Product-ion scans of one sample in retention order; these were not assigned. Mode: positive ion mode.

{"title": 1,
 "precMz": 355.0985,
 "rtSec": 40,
 "productMz": [117.0322,135.0444,145.0288,163.0390,164.0437,192.0384,305.1480],
 "intensity": [58,150,164,999,89,47,48]}

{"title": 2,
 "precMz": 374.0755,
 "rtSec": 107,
 "productMz": [127.0401,135.0435,145.0304,151.0762,163.0393,164.0459,213.0091,215.0521,255.0146,273.0278],
 "intensity": [62,73,118,50,999,137,46,67,49,92]}

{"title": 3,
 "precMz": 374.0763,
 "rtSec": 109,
 "productMz": [127.0432,135.0444,145.0267,163.0390,164.0401,185.0115,197.0433,273.0272],
 "intensity": [49,240,119,999,74,40,41,37]}

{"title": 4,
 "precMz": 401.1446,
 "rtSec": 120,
 "productMz": [119.0505,129.0163,147.0435,148.0473,157.0121,163.0388,399.0729],
 "intensity": [121,37,999,118,21,46,22]}

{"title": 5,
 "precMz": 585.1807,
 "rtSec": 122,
 "productMz": [147.0409,163.0373,377.0848,423.1247,558.0170,585.1783],
 "intensity": [56,143,153,173,82,999]}

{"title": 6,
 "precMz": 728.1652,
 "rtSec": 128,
 "productMz": [163.0386,164.0435,355.1068,374.0734,377.0842,378.0866,429.0671,585.1140],
 "intensity": [374,46,63,31,999,126,21,21]}

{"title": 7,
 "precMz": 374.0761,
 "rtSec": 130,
 "productMz": [89.0396,107.0503,117.0330,135.0442,145.0272,161.0115,163.0389,164.0424,189.0075,215.0514,249.0286,255.0158,273.0303],
 "intensity": [20,27,31,219,103,36,999,108,20,45,30,36,76]}

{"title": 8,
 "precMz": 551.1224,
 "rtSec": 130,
 "productMz": [145.0320,163.0396,164.0439,195.0887,273.0262,369.0463,377.0842,393.0525,394.0607,405.0788,411.0587,429.0797,430.0714],
 "intensity": [67,999,91,73,68,40,61,67,40,47,164,184,41]}

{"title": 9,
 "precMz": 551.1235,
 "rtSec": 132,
 "productMz": [135.0426,145.0310,163.0387,164.0432,195.0901,231.0159,255.0192,273.0298,369.0520,374.0780,377.0843,405.0695,411.0608,429.0725],
 "intensity": [59,46,999,112,61,56,46,79,30,50,80,40,136,168]}

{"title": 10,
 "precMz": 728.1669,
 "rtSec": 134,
 "productMz": [163.0389,164.0418,355.1028,374.0738,377.0845,378.0880],
 "intensity": [321,49,79,24,999,114]}

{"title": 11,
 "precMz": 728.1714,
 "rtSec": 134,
 "productMz": [163.0394,164.0425,215.0528,355.1042,374.0777,377.0850,378.0877],
 "intensity": [376,29,28,51,23,999,142]}

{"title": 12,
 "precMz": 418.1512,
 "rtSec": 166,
 "productMz": [123.0416,135.0420,139.0384,145.0237,147.0417,151.0389,163.0393,164.0451,165.0525,193.0524,303.0834],
 "intensity": [66,80,51,46,47,324,999,43,84,39,216]}

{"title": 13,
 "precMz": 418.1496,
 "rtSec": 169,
 "productMz": [116.0705,117.0336,123.0441,135.0452,139.0372,145.0276,147.0437,151.0385,163.0393,164.0419,181.0519,193.0478,207.0654,217.0843,285.0732,303.0851,304.0865],
 "intensity": [37,23,54,42,51,70,73,307,999,112,40,26,23,22,22,237,35]}

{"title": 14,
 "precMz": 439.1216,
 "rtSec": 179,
 "productMz": [163.0383,164.0435,201.0389,202.0580,259.0765,274.1297,439.1222],
 "intensity": [145,41,29,43,47,34,999]}

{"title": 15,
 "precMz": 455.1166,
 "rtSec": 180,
 "productMz": [149.0231,163.0378,185.0866,267.0824,296.2204,311.0703,329.0848,353.0814,393.1136,395.0939,453.1393,455.1166],
 "intensity": [74,54,41,96,42,40,243,37,110,95,71,999]}

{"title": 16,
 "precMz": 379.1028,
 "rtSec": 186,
 "productMz": [95.0491,111.0449,117.0325,135.0444,139.0367,145.0295,163.0390,164.0417,199.0583],
 "intensity": [42,39,42,164,58,107,999,113,71]}

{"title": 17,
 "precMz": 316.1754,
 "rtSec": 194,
 "productMz": [128.0705,154.0503,156.1022,198.1131,247.0852,270.1324,275.0828,276.0907,298.1643,303.0792,304.0841,305.0865,316.1752],
 "intensity": [132,35,40,30,35,21,25,44,60,38,999,63,57]}

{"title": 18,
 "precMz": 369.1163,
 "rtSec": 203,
 "productMz": [117.0335,137.0627,145.0284,146.0314,149.0600,177.0544,178.0585],
 "intensity": [86,22,466,47,92,999,102]}

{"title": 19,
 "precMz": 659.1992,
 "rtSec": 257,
 "productMz": [331.0816,332.0835,333.0854,497.1446,498.1490],
 "intensity": [999,160,28,385,121]}

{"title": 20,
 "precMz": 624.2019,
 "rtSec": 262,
 "productMz": [315.0870,316.0905,393.9706,475.9945,477.9900,540.0050,558.0167,622.0294],
 "intensity": [251,40,23,23,35,99,30,999]}

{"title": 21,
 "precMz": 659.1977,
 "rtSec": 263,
 "productMz": [331.0818,332.0861,333.0829,347.1822,497.1448,498.1500,499.1540],
 "intensity": [999,205,47,26,186,101,21]}

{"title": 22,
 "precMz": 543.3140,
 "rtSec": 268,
 "productMz": [147.0462,163.0417,177.0533,184.0728,203.0495,316.1395,363.2523,364.2595,365.2436,365.2639,541.2274,541.3026,543.3137],
 "intensity": [57,57,77,76,64,55,213,56,61,85,217,141,999]}

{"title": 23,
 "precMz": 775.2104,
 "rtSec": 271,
 "productMz": [147.0447,292.1373,307.2639,331.0815,332.0844,527.1581,528.1589,529.1603,577.1285,775.2124],
 "intensity": [33,92,41,999,256,572,175,44,33,73]}

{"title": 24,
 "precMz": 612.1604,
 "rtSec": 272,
 "productMz": [163.0400,191.0706,285.0761,286.0775,287.0814,289.2527,301.0711,302.0796,307.0587,307.2647,323.0262,326.2694,329.0684,331.0994,341.0345,344.2782,359.0421,360.0483,377.0516,447.1292,448.1333,485.0788,503.0894,592.3361],
 "intensity": [38,21,999,183,27,23,114,28,77,38,38,46,58,123,59,51,211,34,149,66,39,44,30,27]}

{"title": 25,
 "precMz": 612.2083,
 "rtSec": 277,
 "productMz": [135.1188,137.0620,147.0462,149.1315,153.0159,179.0714,181.0489,193.0856,209.0827,269.0520,301.0690,302.0738,303.0558,326.2701,329.0656,330.0714,331.0737,387.1441,412.1446,415.1913,459.1098,609.2463,610.3115,610.3827],
 "intensity": [85,61,74,59,54,62,67,80,77,65,491,110,54,80,999,190,121,61,58,69,52,163,72,54]}

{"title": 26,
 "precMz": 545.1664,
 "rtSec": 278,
 "productMz": [137.0616,145.0281,147.0454,153.0551,177.0551,178.0573,205.1565,273.1822,274.1914,291.1930,297.1089,301.0745,315.0800,317.0604,347.2235,365.2298,525.1384,542.2300,542.2989,543.2628,543.3142],
 "intensity": [61,261,41,28,999,137,27,163,53,32,55,48,33,90,40,64,31,28,55,37,142]}

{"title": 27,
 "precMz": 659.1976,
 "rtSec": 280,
 "productMz": [137.0549,177.0560,285.0804,287.0544,315.0496,316.0610,317.1740,329.0648,330.0711,331.0821,332.0812,373.0971,459.1123,477.1184,495.1261,496.1339,657.3433],
 "intensity": [25,27,29,33,44,34,25,320,100,999,92,27,26,31,219,74,31]}

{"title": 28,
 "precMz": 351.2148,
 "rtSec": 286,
 "productMz": [91.0545,95.0863,213.0676,305.0936,319.0770,331.1125,333.0879,333.2033,334.0937,335.0976,349.1204,349.1996,351.2139],
 "intensity": [50,46,74,118,65,68,999,86,206,50,892,232,365]}

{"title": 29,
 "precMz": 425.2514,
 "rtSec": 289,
 "productMz": [116.0710,121.1023,133.0305,142.0851,289.0591,423.2336,425.2498],
 "intensity": [50,59,57,47,75,312,999]}

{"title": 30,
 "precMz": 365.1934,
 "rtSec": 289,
 "productMz": [365.1947],
 "intensity": [999]}

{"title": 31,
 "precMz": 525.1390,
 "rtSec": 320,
 "productMz": [147.0427,151.0748,178.0655,299.0536,300.0547,311.0534,315.0497,316.0531,329.0635,330.0706,331.0802,331.1929,332.0861,344.0522,523.2800,523.3195,525.1439],
 "intensity": [136,80,80,425,72,66,94,69,300,161,999,116,187,69,53,82,89]}

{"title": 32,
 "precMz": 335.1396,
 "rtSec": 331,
 "productMz": [197.0692,198.0763,244.0875,289.1021,290.0965,303.0796,303.1149,304.0859,304.1167,317.0925,318.0936,319.1015,333.1229,333.2040,335.1367],
 "intensity": [461,39,43,55,69,61,71,42,80,461,185,64,999,65,90]}

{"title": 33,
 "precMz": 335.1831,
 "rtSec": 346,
 "productMz": [138.0549,173.1304,317.1819,333.2050,335.1837],
 "intensity": [190,58,47,47,999]}

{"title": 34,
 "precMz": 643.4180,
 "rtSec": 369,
 "productMz": [331.1880,332.1927,333.2038,334.2063,335.2179,641.3655],
 "intensity": [364,50,999,234,67,33]}

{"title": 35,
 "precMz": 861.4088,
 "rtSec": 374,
 "productMz": [159.1186,184.0719,245.1393,261.2204,333.2411,439.1894,439.6960,440.1888,858.4164,858.4654,859.4896,861.4089],
 "intensity": [17,38,18,26,20,67,27,17,18,26,41,999]}

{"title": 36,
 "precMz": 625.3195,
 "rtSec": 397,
 "productMz": [393.9708,455.9872,463.2667,475.9943,477.9882,540.0057,541.0095,558.0162,622.0289,623.0322,625.3200],
 "intensity": [28,25,24,27,44,125,26,38,999,250,28]}

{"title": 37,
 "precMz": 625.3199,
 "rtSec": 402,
 "productMz": [333.1741,351.1848,393.9721,455.9875,475.9941,477.9881,540.0063,558.0163,622.0288,623.0320,625.3207],
 "intensity": [77,53,31,23,31,43,119,43,999,256,28]}

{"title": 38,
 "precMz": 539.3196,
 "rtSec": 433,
 "productMz": [242.2846,243.2874,317.2112,485.2681,537.3094,537.3566,539.3177],
 "intensity": [246,32,26,14,20,17,999]}

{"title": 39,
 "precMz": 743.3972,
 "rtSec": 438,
 "productMz": [83.0835,85.1012,95.0870,119.0841,125.0950,171.1017,184.0728,189.1127,190.1152,227.1298,239.2378,245.1361,313.2739,314.2769,419.1904,421.2296,483.3673,484.3704,485.3717,517.3948,599.5046,600.5065,741.5081],
 "intensity": [23,22,40,21,66,92,21,106,20,52,46,23,75,33,29,38,999,281,43,35,54,26,23]}

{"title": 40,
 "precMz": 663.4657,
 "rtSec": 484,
 "productMz": [184.0695,622.0430,661.4376,663.4663],
 "intensity": [31,24,24,999]}

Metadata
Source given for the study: food metagenome
MS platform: maXis
Extract: ethanol
Food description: timothy grass pellets 32
Method: C18 RP-UHPLC, positive mode LC-MS/MS, Bruker maXis Impact
Material: Grain_mixtures_zoo_foods_other_plant
Title: GFOP - Food - Plate22 grain complex
Tags: Global FoodOmics, GFOP, grain, complex, metabolome, microbiome
